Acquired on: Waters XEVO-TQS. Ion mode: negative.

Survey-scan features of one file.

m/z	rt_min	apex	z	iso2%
208.128	0.97	9.6e6	-	-
401.651	0.97	9.0e6	-	-
401.203	0.97	8.2e6	-	-
293.081	0.97	7.7e6	-	-
401.779	0.97	7.7e6	-	-
403.060	0.97	7.7e6	-	-
403.188	0.97	7.5e6	-	-
403.444	0.97	7.1e6	-	-
302.043	0.97	6.9e6	-	-
305.116	0.97	6.5e6	-	-
316.831	0.97	6.4e6	-	-
293.145	0.97	6.2e6	-	-
402.996	0.97	6.1e6	-	-
283.862	0.97	6.0e6	-	-
401.075	0.97	5.9e6	-	-
304.156	0.97	5.8e6	-	-
207.296	0.97	5.4e6	-	-
392.625	0.97	5.4e6	-	-
316.895	0.97	5.3e6	-	-
303.067	0.97	4.7e6	-	-
204.351	0.97	4.4e6	-	-
307.805	0.97	4.1e6	-	-
205.183	0.97	3.6e6	-	-
223.365	1.01	1.0e7	-	-
305.372	1.01	1.0e7	-	-
221.636	1.01	8.8e6	-	-
179.382	1.01	5.4e6	-	-
221.252	1.01	4.7e6	-	-
207.488	1.05	1.1e7	-	-
207.360	1.05	9.0e6	-	-
218.883	1.05	4.0e6	-	-
241.226	1.05	3.8e6	-	-
325.537	1.10	7.8e6	-	-
255.950	1.10	4.9e6	-	-
221.956	1.14	1.1e7	-	-
240.970	1.14	5.6e6	-	-
311.518	1.14	5.3e6	-	-
450.878	1.14	4.3e6	-	-
221.764	1.19	9.9e6	-	-
221.828	1.19	8.6e6	-	-
